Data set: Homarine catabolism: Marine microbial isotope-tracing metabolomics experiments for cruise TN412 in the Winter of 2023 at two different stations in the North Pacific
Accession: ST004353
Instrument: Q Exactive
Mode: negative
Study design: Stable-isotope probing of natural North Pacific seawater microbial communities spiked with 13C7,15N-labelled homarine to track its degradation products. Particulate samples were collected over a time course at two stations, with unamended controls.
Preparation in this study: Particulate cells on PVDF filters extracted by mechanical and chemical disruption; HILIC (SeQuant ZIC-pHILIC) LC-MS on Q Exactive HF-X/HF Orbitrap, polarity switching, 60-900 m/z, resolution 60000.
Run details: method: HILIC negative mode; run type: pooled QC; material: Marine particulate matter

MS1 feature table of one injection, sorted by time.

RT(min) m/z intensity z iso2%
6.22 91.039 1.0e5 - -
6.22 61.027 7.5e4 - -
6.22 311.169 2.9e4 - -
6.27 74.993 3.4e4 - -
6.27 96.008 2.9e4 - -
6.28 72.969 2.9e4 - -
6.30 107.049 3.7e4 - -
6.31 79.956 4.6e4 - -
6.31 109.040 4.3e4 - -
6.33 114.935 9.9e4 - -
6.33 99.067 3.8e4 - -
6.33 82.960 2.9e4 - -
6.33 123.797 2.0e4 - -
6.36 144.060 1.4e5 - -
6.36 143.057 5.7e4 - -
6.38 172.007 8.9e4 - -
6.38 136.040 3.2e4 - -
6.39 106.040 2.4e5 - -
6.39 123.844 2.5e4 - -
6.42 221.155 4.5e4 - -
6.42 78.918 3.6e4 - -
6.42 126.904 3.4e4 - -
6.44 206.163 3.5e4 - -
6.45 95.975 4.7e4 - -
6.45 311.169 3.3e4 - -
6.48 91.029 4.5e4 - -
6.50 114.935 1.1e5 - -
6.50 146.024 5.6e4 - -
6.50 325.185 4.3e4 - -
6.50 112.984 2.7e4 - -
6.51 115.003 2.8e4 - -
6.53 111.019 9.5e4 - -
6.55 61.027 7.4e4 - -
6.55 211.278 4.1e4 - -
6.55 167.053 2.1e4 - -
6.56 204.913 1.2e5 - -
6.56 129.055 3.0e4 - -
6.59 117.928 3.9e4 - -
6.59 283.630 3.6e4 - -
6.61 287.993 3.8e4 - -
6.64 560.877 3.3e4 - -
6.64 215.009 2.9e4 - -
6.64 226.936 2.2e4 - -
6.65 194.906 4.0e4 - -
6.65 239.113 3.8e4 - -
6.65 77.969 2.2e4 - -
6.67 93.017 3.5e4 - -
6.67 222.970 3.5e4 - -
6.67 178.934 3.4e4 - -
6.67 144.975 2.5e4 - -
6.68 61.036 7.8e4 - -
6.68 101.980 2.9e4 - -
6.70 135.970 6.9e4 - -
6.70 238.128 6.1e4 - -
6.70 327.985 3.9e4 - -
6.71 78.918 3.7e4 - -
6.71 123.847 2.4e4 - -
6.73 61.027 5.0e4 - -
6.73 311.169 3.2e4 - -
6.75 220.887 6.2e4 - -
6.75 361.151 3.9e4 - -
6.78 207.066 6.6e4 - -
6.78 133.032 2.5e4 - -
6.81 61.998 1.1e5 - -
6.81 123.901 3.9e4 - -
6.82 138.941 5.6e4 - -
6.82 184.007 3.9e4 - -
6.84 250.037 3.7e4 - -
6.84 226.939 2.4e4 - -
6.85 61.018 7.8e4 - -
6.85 61.027 6.9e4 - -
6.85 129.055 3.9e4 - -
6.87 377.143 2.7e4 - -
6.88 164.071 1.2e5 - -
6.88 101.023 2.9e4 - -
6.90 114.935 7.6e4 - -
6.91 106.040 2.0e5 - -
6.91 61.037 3.2e4 - -
6.95 170.101 2.5e4 - -
6.95 140.071 2.1e4 - -
6.96 61.027 7.9e4 - -
6.96 172.121 3.4e4 - -
6.96 215.010 2.9e4 - -
6.96 164.035 2.8e4 - -
6.98 61.002 2.2e5 - -
6.98 96.984 2.2e4 - -
6.99 115.003 3.9e4 - -
6.99 178.933 2.0e4 - -
7.01 61.017 2.0e5 - -
7.01 96.976 9.1e4 - -
7.01 222.970 2.2e4 - -
7.02 310.878 2.7e4 - -
7.04 91.029 1.1e5 - -
7.04 109.040 1.0e5 - -
7.05 157.012 3.7e4 - -
7.08 287.993 3.6e4 - -
7.08 145.123 2.1e4 - -
7.10 140.965 2.4e4 - -
7.11 167.053 3.3e4 - -
7.11 123.807 2.0e4 - -
